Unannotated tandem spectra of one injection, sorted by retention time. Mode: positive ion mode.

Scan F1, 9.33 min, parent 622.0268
m/z 80.944; rel_int 10.4 / m/z 125.988; rel_int 12.4 / m/z 194.094; rel_int 15.8 / m/z 228.113; rel_int 12.5 / m/z 229.923; rel_int 9.4
m/z 254.930; rel_int 13.2 / m/z 254.999; rel_int 9.1 / m/z 272.938; rel_int 10.3 / m/z 287.948; rel_int 12.5 / m/z 339.245; rel_int 9.1
m/z 355.282; rel_int 15.8 / m/z 358.175; rel_int 9.4 / m/z 414.983; rel_int 10.1 / m/z 455.976; rel_int 11.9 / m/z 475.989; rel_int 13.7
m/z 540.000; rel_int 13.5 / m/z 619.436; rel_int 12.7 / m/z 622.026; rel_int 100.0

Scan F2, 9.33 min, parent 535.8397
m/z 149.022; rel_int 19.1 / m/z 229.130; rel_int 16.2 / m/z 246.799; rel_int 16.4 / m/z 274.801; rel_int 31.6 / m/z 281.293; rel_int 24.5
m/z 282.276; rel_int 100.0 / m/z 283.277; rel_int 20.1 / m/z 289.788; rel_int 16.4 / m/z 307.823; rel_int 17.7 / m/z 317.796; rel_int 21.4
m/z 318.789; rel_int 37.5 / m/z 336.804; rel_int 19.4 / m/z 363.788; rel_int 22.3 / m/z 381.799; rel_int 29.1 / m/z 408.786; rel_int 25.7
m/z 453.783; rel_int 29.6 / m/z 471.781; rel_int 32.1 / m/z 489.798; rel_int 41.9

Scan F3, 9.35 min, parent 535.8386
m/z 228.122; rel_int 14.6 / m/z 229.123; rel_int 12.8 / m/z 246.804; rel_int 12.3 / m/z 270.312; rel_int 12.8 / m/z 272.805; rel_int 13.3
m/z 273.793; rel_int 19.5 / m/z 274.801; rel_int 42.5 / m/z 281.291; rel_int 21.7 / m/z 282.274; rel_int 48.0 / m/z 283.285; rel_int 17.0
m/z 318.787; rel_int 61.2 / m/z 363.787; rel_int 54.7 / m/z 382.821; rel_int 12.6 / m/z 408.787; rel_int 25.8 / m/z 453.769; rel_int 11.0
m/z 471.793; rel_int 53.8 / m/z 489.807; rel_int 100.0 / m/z 510.855; rel_int 12.4

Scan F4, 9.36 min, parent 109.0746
m/z 98.519; rel_int 8.9 / m/z 98.625; rel_int 7.0 / m/z 109.073; rel_int 100.0

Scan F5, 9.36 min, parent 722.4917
m/z 99.076; rel_int 5.7 / m/z 302.212; rel_int 6.3 / m/z 363.905; rel_int 7.8 / m/z 374.232; rel_int 5.7 / m/z 383.136; rel_int 16.8
m/z 439.207; rel_int 30.1 / m/z 440.206; rel_int 16.2 / m/z 495.265; rel_int 23.5 / m/z 496.273; rel_int 6.6 / m/z 551.329; rel_int 24.4
m/z 607.396; rel_int 20.2 / m/z 608.385; rel_int 6.0 / m/z 608.418; rel_int 9.1 / m/z 663.450; rel_int 100.0 / m/z 664.450; rel_int 46.9
m/z 665.451; rel_int 10.0 / m/z 676.206; rel_int 6.5 / m/z 685.438; rel_int 18.2

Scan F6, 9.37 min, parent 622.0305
m/z 159.134; rel_int 9.3 / m/z 217.181; rel_int 9.4 / m/z 228.118; rel_int 5.5 / m/z 271.932; rel_int 8.7 / m/z 274.920; rel_int 6.9
m/z 357.222; rel_int 5.8 / m/z 393.976; rel_int 11.7 / m/z 467.423; rel_int 5.8 / m/z 477.990; rel_int 5.5 / m/z 482.996; rel_int 6.5
m/z 487.794; rel_int 9.5 / m/z 495.986; rel_int 8.1 / m/z 500.227; rel_int 6.5 / m/z 539.998; rel_int 7.3 / m/z 558.005; rel_int 5.7
m/z 563.474; rel_int 7.6 / m/z 619.402; rel_int 6.9 / m/z 622.031; rel_int 100.0

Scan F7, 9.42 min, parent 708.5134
m/z 327.078; rel_int 20.3 / m/z 383.141; rel_int 15.1 / m/z 439.203; rel_int 53.0 / m/z 440.204; rel_int 28.7 / m/z 442.236; rel_int 7.1
m/z 495.266; rel_int 92.7 / m/z 496.271; rel_int 37.8 / m/z 497.281; rel_int 9.3 / m/z 551.329; rel_int 77.1 / m/z 552.331; rel_int 36.3
m/z 607.387; rel_int 51.5 / m/z 608.387; rel_int 20.8 / m/z 609.398; rel_int 9.8 / m/z 663.459; rel_int 60.1 / m/z 664.452; rel_int 30.8
m/z 665.461; rel_int 16.0 / m/z 687.482; rel_int 20.3 / m/z 708.510; rel_int 100.0

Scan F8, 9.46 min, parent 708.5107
m/z 175.131; rel_int 32.0 / m/z 264.252; rel_int 16.2 / m/z 327.089; rel_int 32.0 / m/z 383.138; rel_int 43.3 / m/z 439.216; rel_int 71.7
m/z 440.202; rel_int 16.4 / m/z 495.267; rel_int 71.7 / m/z 495.328; rel_int 15.7 / m/z 496.276; rel_int 17.5 / m/z 503.872; rel_int 17.2
m/z 551.316; rel_int 55.8 / m/z 552.318; rel_int 23.3 / m/z 607.388; rel_int 48.7 / m/z 663.455; rel_int 100.0 / m/z 664.448; rel_int 20.8
m/z 668.013; rel_int 16.1 / m/z 706.629; rel_int 16.4 / m/z 708.502; rel_int 74.2

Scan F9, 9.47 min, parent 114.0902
m/z 113.066; rel_int 26.7 / m/z 114.091; rel_int 100.0 / m/z 114.150; rel_int 5.1

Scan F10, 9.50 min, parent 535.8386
m/z 218.870; rel_int 24.5 / m/z 228.122; rel_int 37.6 / m/z 245.799; rel_int 44.3 / m/z 274.800; rel_int 55.5 / m/z 282.280; rel_int 93.1
m/z 316.802; rel_int 29.1 / m/z 318.793; rel_int 71.2 / m/z 319.797; rel_int 88.0 / m/z 363.791; rel_int 78.7 / m/z 381.808; rel_int 28.5
m/z 406.797; rel_int 27.5 / m/z 426.802; rel_int 37.6 / m/z 454.362; rel_int 34.9 / m/z 472.791; rel_int 33.6 / m/z 489.807; rel_int 100.0
m/z 494.972; rel_int 24.8 / m/z 512.830; rel_int 32.8 / m/z 533.337; rel_int 24.8

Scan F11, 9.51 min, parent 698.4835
m/z 115.109; rel_int 6.2 / m/z 173.151; rel_int 7.9 / m/z 173.180; rel_int 4.9 / m/z 185.136; rel_int 4.2 / m/z 243.186; rel_int 3.5
m/z 298.274; rel_int 2.8 / m/z 311.219; rel_int 2.8 / m/z 368.270; rel_int 3.4 / m/z 387.246; rel_int 5.0 / m/z 436.030; rel_int 3.4
m/z 475.314; rel_int 3.0 / m/z 561.806; rel_int 3.6 / m/z 621.431; rel_int 3.1 / m/z 656.443; rel_int 3.1 / m/z 670.412; rel_int 3.6
m/z 696.017; rel_int 7.0 / m/z 696.526; rel_int 4.4 / m/z 698.482; rel_int 100.0

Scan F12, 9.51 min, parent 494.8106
m/z 113.093; rel_int 25.4 / m/z 113.132; rel_int 22.0 / m/z 200.869; rel_int 23.2 / m/z 201.041; rel_int 22.7 / m/z 246.803; rel_int 23.0
m/z 274.797; rel_int 21.0 / m/z 318.790; rel_int 77.1 / m/z 327.048; rel_int 29.4 / m/z 408.774; rel_int 25.9 / m/z 426.796; rel_int 30.4
m/z 453.767; rel_int 22.0 / m/z 471.794; rel_int 22.2 / m/z 472.788; rel_int 24.7 / m/z 476.455; rel_int 21.2 / m/z 487.813; rel_int 32.3
m/z 489.804; rel_int 100.0 / m/z 490.812; rel_int 28.1 / m/z 494.813; rel_int 26.4

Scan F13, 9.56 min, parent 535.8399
m/z 236.885; rel_int 15.9 / m/z 273.793; rel_int 22.0 / m/z 274.800; rel_int 18.7 / m/z 281.300; rel_int 17.0 / m/z 282.275; rel_int 45.6
m/z 318.791; rel_int 65.2 / m/z 363.786; rel_int 23.9 / m/z 363.809; rel_int 18.0 / m/z 381.806; rel_int 18.9 / m/z 408.794; rel_int 25.8
m/z 426.808; rel_int 23.4 / m/z 444.815; rel_int 17.2 / m/z 453.774; rel_int 17.2 / m/z 453.806; rel_int 15.2 / m/z 471.793; rel_int 41.1
m/z 472.788; rel_int 15.8 / m/z 489.805; rel_int 100.0 / m/z 512.819; rel_int 36.2

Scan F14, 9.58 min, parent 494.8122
m/z 116.995; rel_int 28.6 / m/z 230.860; rel_int 35.7 / m/z 274.808; rel_int 23.1 / m/z 289.786; rel_int 35.7 / m/z 300.042; rel_int 22.5
m/z 316.796; rel_int 21.9 / m/z 318.791; rel_int 71.4 / m/z 336.800; rel_int 36.6 / m/z 344.923; rel_int 28.3 / m/z 361.789; rel_int 20.9
m/z 382.785; rel_int 21.2 / m/z 426.811; rel_int 50.1 / m/z 453.779; rel_int 24.9 / m/z 457.359; rel_int 27.4 / m/z 471.798; rel_int 36.9
m/z 472.789; rel_int 24.6 / m/z 487.810; rel_int 21.9 / m/z 489.810; rel_int 100.0

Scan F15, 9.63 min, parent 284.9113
m/z 115.965; rel_int 26.4 / m/z 126.965; rel_int 23.6 / m/z 176.857; rel_int 20.7 / m/z 199.104; rel_int 24.9 / m/z 210.885; rel_int 20.2
m/z 211.898; rel_int 22.3 / m/z 212.879; rel_int 22.0 / m/z 215.890; rel_int 31.6 / m/z 228.121; rel_int 29.3 / m/z 230.862; rel_int 30.1
m/z 233.897; rel_int 26.2 / m/z 238.880; rel_int 22.0 / m/z 240.856; rel_int 20.5 / m/z 243.881; rel_int 40.4 / m/z 261.891; rel_int 100.0
m/z 263.883; rel_int 53.1 / m/z 279.904; rel_int 50.0 / m/z 284.910; rel_int 45.1

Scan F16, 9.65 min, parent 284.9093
m/z 125.079; rel_int 21.2 / m/z 174.871; rel_int 24.3 / m/z 192.871; rel_int 24.8 / m/z 202.870; rel_int 29.2 / m/z 203.884; rel_int 20.4
m/z 215.887; rel_int 42.1 / m/z 228.126; rel_int 42.6 / m/z 229.119; rel_int 21.2 / m/z 230.865; rel_int 18.1 / m/z 233.891; rel_int 25.6
m/z 234.903; rel_int 19.6 / m/z 238.876; rel_int 48.8 / m/z 243.879; rel_int 100.0 / m/z 244.040; rel_int 23.5 / m/z 245.873; rel_int 24.3
m/z 256.915; rel_int 27.1 / m/z 261.889; rel_int 80.1 / m/z 262.898; rel_int 34.1

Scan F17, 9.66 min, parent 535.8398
m/z 274.803; rel_int 25.4 / m/z 281.298; rel_int 19.0 / m/z 282.279; rel_int 47.7 / m/z 299.306; rel_int 19.2 / m/z 316.797; rel_int 26.6
m/z 318.788; rel_int 42.1 / m/z 319.804; rel_int 24.8 / m/z 363.791; rel_int 35.7 / m/z 372.886; rel_int 20.2 / m/z 379.785; rel_int 22.7
m/z 381.801; rel_int 31.6 / m/z 408.785; rel_int 68.6 / m/z 453.783; rel_int 25.0 / m/z 471.800; rel_int 32.8 / m/z 489.808; rel_int 100.0
m/z 490.809; rel_int 19.4 / m/z 512.817; rel_int 28.7 / m/z 533.450; rel_int 47.1

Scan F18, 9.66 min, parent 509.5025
m/z 82.986; rel_int 22.6 / m/z 95.084; rel_int 32.6 / m/z 99.123; rel_int 20.3 / m/z 226.215; rel_int 28.4 / m/z 228.117; rel_int 21.7
m/z 254.250; rel_int 68.3 / m/z 254.279; rel_int 20.6 / m/z 265.186; rel_int 33.2 / m/z 273.798; rel_int 42.3 / m/z 282.274; rel_int 96.4
m/z 314.803; rel_int 20.6 / m/z 381.801; rel_int 20.3 / m/z 395.800; rel_int 24.2 / m/z 408.793; rel_int 27.3 / m/z 426.796; rel_int 25.3
m/z 434.961; rel_int 20.6 / m/z 464.316; rel_int 21.2 / m/z 509.506; rel_int 100.0

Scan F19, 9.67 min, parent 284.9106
m/z 97.103; rel_int 13.6 / m/z 116.967; rel_int 12.2 / m/z 215.888; rel_int 22.2 / m/z 220.868; rel_int 19.2 / m/z 228.119; rel_int 21.4
m/z 230.858; rel_int 14.5 / m/z 232.006; rel_int 18.9 / m/z 233.894; rel_int 34.2 / m/z 235.890; rel_int 29.8 / m/z 238.887; rel_int 13.8
m/z 243.886; rel_int 46.9 / m/z 244.882; rel_int 19.9 / m/z 245.881; rel_int 29.9 / m/z 251.911; rel_int 14.6 / m/z 261.895; rel_int 100.0
m/z 263.889; rel_int 23.2 / m/z 279.908; rel_int 31.7 / m/z 284.908; rel_int 22.4

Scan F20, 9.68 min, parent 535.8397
m/z 110.110; rel_int 15.8 / m/z 245.799; rel_int 17.3 / m/z 246.801; rel_int 20.4 / m/z 274.799; rel_int 60.7 / m/z 282.278; rel_int 30.2
m/z 290.796; rel_int 25.1 / m/z 299.308; rel_int 18.6 / m/z 317.802; rel_int 18.7 / m/z 318.791; rel_int 17.5 / m/z 363.787; rel_int 57.7
m/z 379.782; rel_int 18.2 / m/z 408.791; rel_int 21.9 / m/z 426.802; rel_int 16.9 / m/z 453.800; rel_int 30.4 / m/z 471.802; rel_int 43.4
m/z 472.798; rel_int 24.5 / m/z 489.808; rel_int 100.0 / m/z 512.815; rel_int 27.9

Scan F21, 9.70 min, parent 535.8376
m/z 244.791; rel_int 14.0 / m/z 272.805; rel_int 12.8 / m/z 282.275; rel_int 23.7 / m/z 283.302; rel_int 15.9 / m/z 290.790; rel_int 18.7
m/z 299.307; rel_int 17.7 / m/z 318.793; rel_int 23.2 / m/z 363.796; rel_int 13.8 / m/z 381.800; rel_int 31.2 / m/z 408.794; rel_int 20.1
m/z 426.791; rel_int 21.4 / m/z 453.792; rel_int 12.8 / m/z 471.798; rel_int 31.7 / m/z 472.814; rel_int 20.9 / m/z 489.804; rel_int 100.0
m/z 490.809; rel_int 22.0 / m/z 495.010; rel_int 13.4 / m/z 512.820; rel_int 12.9

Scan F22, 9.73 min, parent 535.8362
m/z 246.804; rel_int 30.5 / m/z 247.210; rel_int 25.5 / m/z 273.792; rel_int 34.5 / m/z 274.797; rel_int 90.2 / m/z 282.279; rel_int 54.5
m/z 289.790; rel_int 33.1 / m/z 309.815; rel_int 40.2 / m/z 316.055; rel_int 23.1 / m/z 318.789; rel_int 51.9 / m/z 363.798; rel_int 100.0
m/z 379.783; rel_int 35.0 / m/z 381.797; rel_int 32.2 / m/z 408.787; rel_int 89.7 / m/z 426.816; rel_int 39.5 / m/z 453.779; rel_int 27.9
m/z 471.794; rel_int 65.5 / m/z 489.808; rel_int 87.8 / m/z 490.827; rel_int 57.6

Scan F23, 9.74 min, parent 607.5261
m/z 135.971; rel_int 4.7 / m/z 151.075; rel_int 4.5 / m/z 175.130; rel_int 4.9 / m/z 284.264; rel_int 3.8 / m/z 286.951; rel_int 4.0
m/z 310.313; rel_int 3.5 / m/z 313.033; rel_int 6.2 / m/z 325.311; rel_int 5.7 / m/z 326.282; rel_int 3.6 / m/z 337.044; rel_int 4.0
m/z 371.358; rel_int 4.1 / m/z 382.305; rel_int 3.6 / m/z 450.888; rel_int 3.5 / m/z 515.020; rel_int 3.6 / m/z 574.560; rel_int 3.4
m/z 574.603; rel_int 3.6 / m/z 605.556; rel_int 5.0 / m/z 607.529; rel_int 100.0

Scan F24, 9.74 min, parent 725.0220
m/z 100.074; rel_int 17.9 / m/z 115.112; rel_int 43.6 / m/z 117.089; rel_int 19.1 / m/z 173.155; rel_int 42.9 / m/z 173.191; rel_int 17.2
m/z 175.131; rel_int 17.9 / m/z 231.190; rel_int 33.1 / m/z 249.174; rel_int 16.8 / m/z 272.698; rel_int 24.2 / m/z 310.184; rel_int 18.7
m/z 320.336; rel_int 20.0 / m/z 370.356; rel_int 18.4 / m/z 414.336; rel_int 16.1 / m/z 465.190; rel_int 22.4 / m/z 714.523; rel_int 22.8
m/z 717.049; rel_int 20.5 / m/z 720.822; rel_int 21.0 / m/z 725.021; rel_int 100.0

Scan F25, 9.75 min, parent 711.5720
m/z 115.116; rel_int 5.7 / m/z 127.146; rel_int 9.6 / m/z 216.136; rel_int 6.1 / m/z 228.120; rel_int 7.9 / m/z 231.193; rel_int 4.7
m/z 307.257; rel_int 6.3 / m/z 310.301; rel_int 6.4 / m/z 328.324; rel_int 5.4 / m/z 349.287; rel_int 7.5 / m/z 361.207; rel_int 6.0
m/z 473.078; rel_int 5.8 / m/z 511.395; rel_int 5.9 / m/z 560.197; rel_int 5.4 / m/z 663.502; rel_int 4.7 / m/z 673.477; rel_int 6.5
m/z 708.685; rel_int 6.9 / m/z 709.580; rel_int 18.6 / m/z 711.576; rel_int 100.0

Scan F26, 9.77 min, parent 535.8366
m/z 156.978; rel_int 32.3 / m/z 228.126; rel_int 32.6 / m/z 267.882; rel_int 35.1 / m/z 274.803; rel_int 68.6 / m/z 281.292; rel_int 46.1
m/z 282.277; rel_int 93.6 / m/z 283.277; rel_int 37.5 / m/z 289.785; rel_int 43.4 / m/z 291.808; rel_int 38.5 / m/z 316.827; rel_int 33.2
m/z 318.791; rel_int 91.4 / m/z 363.791; rel_int 74.2 / m/z 381.795; rel_int 59.4 / m/z 426.791; rel_int 70.8 / m/z 453.801; rel_int 49.9
m/z 472.789; rel_int 56.0 / m/z 487.813; rel_int 45.5 / m/z 489.805; rel_int 100.0

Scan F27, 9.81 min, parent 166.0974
m/z 121.074; rel_int 13.7 / m/z 123.090; rel_int 15.6 / m/z 124.083; rel_int 13.3 / m/z 125.085; rel_int 12.9 / m/z 138.981; rel_int 13.5
m/z 147.957; rel_int 5.1 / m/z 166.094; rel_int 100.0

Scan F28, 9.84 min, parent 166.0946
m/z 123.087; rel_int 4.6 / m/z 124.090; rel_int 17.6 / m/z 125.081; rel_int 16.5 / m/z 139.989; rel_int 19.2 / m/z 149.071; rel_int 28.1
m/z 166.095; rel_int 100.0

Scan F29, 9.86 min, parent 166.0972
m/z 120.079; rel_int 13.6 / m/z 124.086; rel_int 52.1 / m/z 125.073; rel_int 12.1 / m/z 166.094; rel_int 100.0

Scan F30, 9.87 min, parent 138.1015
m/z 79.017; rel_int 17.2 / m/z 121.038; rel_int 11.1 / m/z 124.941; rel_int 22.4 / m/z 138.098; rel_int 100.0

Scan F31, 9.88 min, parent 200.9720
m/z 179.981; rel_int 47.1 / m/z 182.961; rel_int 77.4 / m/z 200.971; rel_int 100.0

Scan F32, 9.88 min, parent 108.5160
m/z 89.007; rel_int 100.0

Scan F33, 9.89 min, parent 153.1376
m/z 96.923; rel_int 11.9 / m/z 112.045; rel_int 9.0 / m/z 124.083; rel_int 3.0 / m/z 153.136; rel_int 100.0

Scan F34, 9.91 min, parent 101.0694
m/z 82.937; rel_int 10.4 / m/z 101.070; rel_int 100.0

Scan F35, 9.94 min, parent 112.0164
m/z 98.004; rel_int 100.0

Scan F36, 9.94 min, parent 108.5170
m/z 80.940; rel_int 100.0

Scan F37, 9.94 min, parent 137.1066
m/z 92.056; rel_int 7.8 / m/z 119.058; rel_int 6.3 / m/z 121.076; rel_int 6.5 / m/z 137.105; rel_int 100.0

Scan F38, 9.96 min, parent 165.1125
m/z 83.060; rel_int 16.9 / m/z 121.967; rel_int 15.3 / m/z 125.984; rel_int 27.9 / m/z 136.880; rel_int 11.2 / m/z 137.957; rel_int 4.3
m/z 139.991; rel_int 15.3 / m/z 141.955; rel_int 16.7 / m/z 141.984; rel_int 20.8 / m/z 142.965; rel_int 19.2 / m/z 143.969; rel_int 14.6
m/z 143.995; rel_int 41.9 / m/z 144.087; rel_int 8.5 / m/z 146.981; rel_int 19.4 / m/z 147.091; rel_int 14.9 / m/z 154.982; rel_int 9.2
m/z 165.109; rel_int 100.0

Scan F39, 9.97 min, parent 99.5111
m/z 77.995; rel_int 13.4 / m/z 78.997; rel_int 14.5 / m/z 83.995; rel_int 14.1 / m/z 87.000; rel_int 11.5 / m/z 88.001; rel_int 50.4
m/z 88.999; rel_int 10.9 / m/z 96.008; rel_int 14.3 / m/z 97.008; rel_int 100.0 / m/z 97.949; rel_int 15.3 / m/z 98.002; rel_int 29.9

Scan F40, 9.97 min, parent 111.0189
m/z 78.997; rel_int 1.5 / m/z 79.015; rel_int 1.3 / m/z 87.004; rel_int 13.5 / m/z 88.005; rel_int 11.5 / m/z 88.026; rel_int 1.3
m/z 89.000; rel_int 4.9 / m/z 90.009; rel_int 2.1 / m/z 91.005; rel_int 4.1 / m/z 96.007; rel_int 4.4 / m/z 97.010; rel_int 15.8
m/z 98.006; rel_int 12.1 / m/z 98.960; rel_int 3.1 / m/z 99.013; rel_int 9.0 / m/z 100.012; rel_int 23.4 / m/z 101.010; rel_int 4.1
m/z 106.014; rel_int 3.1 / m/z 109.016; rel_int 5.0 / m/z 111.019; rel_int 100.0

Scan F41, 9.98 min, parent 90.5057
m/z 77.995; rel_int 40.7 / m/z 78.998; rel_int 30.4 / m/z 81.934; rel_int 13.2 / m/z 87.007; rel_int 30.4 / m/z 88.002; rel_int 100.0

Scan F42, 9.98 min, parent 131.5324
m/z 90.901; rel_int 27.4 / m/z 90.938; rel_int 12.1 / m/z 98.972; rel_int 13.2 / m/z 102.947; rel_int 13.4 / m/z 109.016; rel_int 21.9
m/z 110.017; rel_int 25.5 / m/z 111.018; rel_int 100.0 / m/z 112.017; rel_int 71.8 / m/z 113.963; rel_int 42.0 / m/z 115.967; rel_int 25.0
m/z 116.971; rel_int 14.9 / m/z 119.012; rel_int 30.6 / m/z 120.024; rel_int 65.8 / m/z 121.024; rel_int 23.8 / m/z 121.963; rel_int 32.1
m/z 122.019; rel_int 18.7 / m/z 126.957; rel_int 11.5 / m/z 128.958; rel_int 15.9

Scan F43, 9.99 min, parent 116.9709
m/z 85.949; rel_int 22.9 / m/z 93.038; rel_int 22.4 / m/z 94.943; rel_int 16.5 / m/z 97.010; rel_int 3.2 / m/z 98.959; rel_int 12.4
m/z 102.942; rel_int 16.9 / m/z 109.963; rel_int 15.6 / m/z 116.970; rel_int 100.0

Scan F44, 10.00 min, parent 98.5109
m/z 77.997; rel_int 17.2 / m/z 79.000; rel_int 25.4 / m/z 79.017; rel_int 17.9 / m/z 82.996; rel_int 9.4 / m/z 86.004; rel_int 25.0
m/z 87.001; rel_int 100.0 / m/z 89.000; rel_int 16.3 / m/z 90.946; rel_int 24.9 / m/z 96.009; rel_int 40.7 / m/z 97.007; rel_int 18.6

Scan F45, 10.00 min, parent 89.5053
m/z 77.997; rel_int 32.9 / m/z 79.017; rel_int 3.7 / m/z 81.113; rel_int 5.1 / m/z 81.996; rel_int 4.4 / m/z 82.994; rel_int 12.2
m/z 86.006; rel_int 4.8 / m/z 87.003; rel_int 100.0 / m/z 87.976; rel_int 2.4 / m/z 88.002; rel_int 13.4

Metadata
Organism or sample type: Homo sapiens
MS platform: maXis
Preparation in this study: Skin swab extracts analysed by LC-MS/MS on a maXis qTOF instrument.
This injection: material: skin swab extract
Study: skin swabs
